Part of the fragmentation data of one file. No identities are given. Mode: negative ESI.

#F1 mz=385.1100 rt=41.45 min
strong (>30%): 267.1471
medium (5-30%): 134.9199 249.1673
weak (<5%): 341.2449

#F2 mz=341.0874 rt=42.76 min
strong (>30%): 223.0475
medium (5-30%): 205.0188
weak (<5%): 129.0740 179.0063 186.9034

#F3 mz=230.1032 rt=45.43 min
strong (>30%): 113.9497 114.9939 186.1361 212.0913
medium (5-30%): 88.0131 168.1171
weak (<5%): 132.0347

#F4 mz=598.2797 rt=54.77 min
strong (>30%): 306.1450
medium (5-30%): 254.1485 272.1235 288.2097 307.1634 580.3730
weak (<5%): 179.1463 210.2007 255.0757 273.2451 289.1717 469.4225 581.3622

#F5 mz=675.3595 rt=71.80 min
strong (>30%): 397.2329 415.2943
medium (5-30%): 235.0696 305.1421 398.3290
weak (<5%): 253.1688 287.1386 416.2538

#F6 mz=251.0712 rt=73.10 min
strong (>30%): 208.1248 222.0827 223.2669
medium (5-30%): 133.0207 165.1510 193.9074 206.1701 207.0232 209.1960
weak (<5%): 148.8192 149.9979 181.0869 236.1694

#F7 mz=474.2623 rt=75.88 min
strong (>30%): 277.3068
medium (5-30%): 278.3474
weak (<5%): 196.0566 214.1514

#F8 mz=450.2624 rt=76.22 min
strong (>30%): 253.2523
weak (<5%): 214.0667

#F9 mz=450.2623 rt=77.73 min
strong (>30%): 253.2754
medium (5-30%): 254.2889
weak (<5%): 196.0637 214.0734

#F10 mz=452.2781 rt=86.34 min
strong (>30%): 196.1327 214.0997
medium (5-30%): 140.1440 152.9383 391.4018 405.2756
weak (<5%): 223.1278 225.9566 390.3849 406.7134 407.3803 408.8408 409.8104 414.3147 420.0949 423.6562 432.9919 435.2624 450.0490

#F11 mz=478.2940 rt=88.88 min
strong (>30%): 196.0975 213.9821 441.9746 460.5038
medium (5-30%): 152.8904 164.9255 246.1340 350.2234 415.3166 417.3016 429.1107 434.2372 434.9726 440.5120 459.6654 461.2499 462.5388 463.1571
weak (<5%): 352.0239 447.2205 451.6569 452.4789

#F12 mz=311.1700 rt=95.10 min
strong (>30%): 183.0134 293.2917
medium (5-30%): 184.1258 197.0805 249.2100 267.2106
weak (<5%): 129.0433 165.1685 169.9761 171.0947 179.1839 198.0752 211.2398 211.9935 213.2432 225.1203 239.1931 253.2073 266.1415 275.1566 292.3331 295.2312

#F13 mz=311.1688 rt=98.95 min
strong (>30%): 183.0037
medium (5-30%): 169.9854 184.1493 196.9529 197.9990 225.1464 247.2864 249.3002 267.2592 293.3603
weak (<5%): 199.0527 211.0987 225.9708 239.1101 240.2589 251.2413 253.1408 263.1678 265.1137 269.2968 283.2538

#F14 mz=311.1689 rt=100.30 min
strong (>30%): 183.0095 197.0183
medium (5-30%): 170.0266 183.9804 198.0670 239.1568 267.2382 293.2458
weak (<5%): 171.0746 211.0467 211.9049 225.2169 226.0743 240.1476 249.2276 253.0114 266.1517 275.1425 283.2317 295.0684

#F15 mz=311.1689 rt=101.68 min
strong (>30%): 183.0032
medium (5-30%): 184.0876 197.0598 198.0888 267.2961 293.3521
weak (<5%): 156.1791 170.0013 211.1446 212.0463 225.1651 226.1078 240.2760 253.2521 268.1230 295.3418

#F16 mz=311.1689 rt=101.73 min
strong (>30%): 183.0136
medium (5-30%): 183.9664 197.0820 198.0102 239.2218 247.1572 293.1208
weak (<5%): 169.9579 185.1827 212.0892 224.9972 226.2141 240.1961 241.1529

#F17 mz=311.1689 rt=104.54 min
strong (>30%): 183.0077
medium (5-30%): 183.9365 197.0787
weak (<5%): 170.1263 198.0878 212.0131 225.1363 226.0937 240.1658 247.2823 249.3082 253.1327 267.2377 293.2356

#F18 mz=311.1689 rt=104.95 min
strong (>30%): 183.0091
medium (5-30%): 170.0793 184.0565 197.0584 247.2645
weak (<5%): 198.0269 211.1642 212.0409 225.1517 226.0170 239.2953 249.2289 267.2976 293.3426

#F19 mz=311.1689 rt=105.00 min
strong (>30%): 183.0073
medium (5-30%): 184.0740 247.2359
weak (<5%): 169.9831 197.1017 198.1208 211.0295 212.1579 226.1169 239.3040 240.1859 249.2546 293.2950

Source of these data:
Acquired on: LTQ-FT
